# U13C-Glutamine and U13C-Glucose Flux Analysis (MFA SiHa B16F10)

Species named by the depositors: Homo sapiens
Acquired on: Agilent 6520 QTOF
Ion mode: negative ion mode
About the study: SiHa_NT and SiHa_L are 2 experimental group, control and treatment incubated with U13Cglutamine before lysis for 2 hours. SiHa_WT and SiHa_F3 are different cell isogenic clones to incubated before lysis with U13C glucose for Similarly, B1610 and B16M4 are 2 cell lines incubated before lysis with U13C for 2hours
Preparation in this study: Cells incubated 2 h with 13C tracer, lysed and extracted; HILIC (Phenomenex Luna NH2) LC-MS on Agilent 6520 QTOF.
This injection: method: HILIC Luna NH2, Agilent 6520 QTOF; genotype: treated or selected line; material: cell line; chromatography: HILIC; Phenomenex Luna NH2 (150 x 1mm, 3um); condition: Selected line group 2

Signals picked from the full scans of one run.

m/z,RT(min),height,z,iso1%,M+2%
384.123,7.34,1.1e3,-,-,-
318.100,7.36,2.1e3,-,-,-
160.043,7.37,2.8e3,-,-,-
600.235,7.37,1.9e3,-,-,-
940.646,7.37,9.8e2,1,43,86
785.516,7.39,1.3e3,-,-,-
185.076,7.39,1.2e3,-,-,-
448.304,7.41,2.4e3,-,-,-
842.565,7.41,2.0e3,-,-,-
759.504,7.41,1.4e3,-,-,-
393.142,7.41,1.3e3,-,-,-
744.544,7.41,1.3e3,-,-,-
157.086,7.42,2.2e3,-,-,-
939.644,7.42,1.7e3,-,-,-
208.070,7.44,3.0e3,-,-,-
173.094,7.44,1.5e3,-,-,-
74.024,7.44,1.3e3,-,-,-
209.070,7.44,1.1e3,-,-,-
847.609,7.46,2.8e3,1,48,-
212.078,7.46,1.5e3,-,-,-
843.569,7.46,1.4e3,-,-,-
392.288,7.46,1.1e3,-,-,-
784.513,7.47,2.1e3,-,-,-
158.083,7.47,1.5e3,-,-,-
203.084,7.47,1.1e3,-,-,-
758.498,7.49,2.4e3,-,-,-
117.057,7.51,1.9e3,-,-,-
253.019,7.51,1.3e3,-,-,-
218.024,7.51,1.1e3,-,-,-
846.594,7.54,2.1e3,-,-,-
280.025,7.54,1.5e3,-,-,-
291.099,7.54,1.0e3,-,-,-
227.200,7.56,2.2e3,-,-,-
616.428,7.56,2.1e3,1,43,103
78.919,7.56,1.7e3,-,-,-
80.917,7.56,1.6e3,-,-,-
773.523,7.56,1.0e3,-,-,-
352.087,7.57,1.4e3,-,-,-
203.075,7.57,1.1e3,-,-,-
485.081,7.59,2.5e3,1,31,91
158.081,7.59,1.5e3,-,-,-
177.041,7.62,2.6e3,-,-,-
848.594,7.62,1.3e3,-,-,-
292.986,7.64,1.0e3,-,-,-
732.486,7.66,1.1e3,-,-,-
121.028,7.67,1.9e3,-,-,-
218.021,7.67,1.7e3,-,-,-
276.057,7.69,1.9e3,-,-,-
393.138,7.71,1.3e3,-,-,-
772.520,7.71,1.3e3,-,-,-
147.063,7.72,2.0e3,-,-,-
848.581,7.72,1.4e3,-,-,-
841.563,7.74,2.9e3,-,-,-
235.179,7.74,1.2e3,-,-,-
366.148,7.76,1.6e3,-,-,-
772.538,7.76,1.2e3,-,-,-
744.538,7.76,1.2e3,-,-,-
354.031,7.77,3.2e3,-,-,-
262.069,7.77,2.7e3,-,-,-
177.039,7.79,2.4e3,-,-,-
381.108,7.79,2.3e3,-,-,-
345.085,7.79,1.5e3,-,-,-
276.054,7.81,1.9e3,-,-,-
497.204,7.81,1.7e3,-,-,-
164.066,7.81,1.6e3,-,-,-
796.553,7.81,1.3e3,-,-,-
770.551,7.81,1.0e3,-,-,-
746.518,7.82,1.9e3,1,57,-
393.141,7.84,1.8e3,-,-,-
848.591,7.84,1.4e3,-,-,-
361.143,7.84,1.3e3,-,-,-
168.025,7.84,1.1e3,-,-,-
399.096,7.86,2.0e3,-,-,-
168.021,7.86,1.6e3,-,-,-
850.569,7.86,1.4e3,-,-,-
220.063,7.86,1.1e3,-,-,-
824.558,7.87,2.2e3,1,50,-
343.038,7.87,1.6e3,1,30,-
218.022,7.87,1.1e3,-,-,-
744.528,7.89,1.1e3,-,-,-
231.131,7.89,1.0e3,-,-,-
134.059,7.91,2.7e3,-,-,-
171.135,7.91,1.1e3,-,-,-
851.573,7.91,9.9e2,-,-,-
691.975,7.91,9.8e2,-,-,-
265.145,7.92,2.1e3,-,-,-
203.050,7.92,1.2e3,-,-,-
883.585,7.92,1.1e3,-,-,-
272.098,7.92,1.1e3,-,-,-
801.551,7.92,1.0e3,-,-,-
825.559,7.96,1.2e3,-,-,-
478.162,7.96,1.0e3,-,-,-
187.104,7.97,1.3e3,-,-,-
864.577,7.97,1.1e3,-,-,-
144.101,7.97,1.0e3,-,-,-
746.529,7.99,1.8e3,-,-,-
263.002,7.99,1.3e3,-,-,-
434.126,7.99,1.1e3,-,-,-
241.116,7.99,1.0e3,-,-,-
674.507,8.01,1.0e3,-,-,-
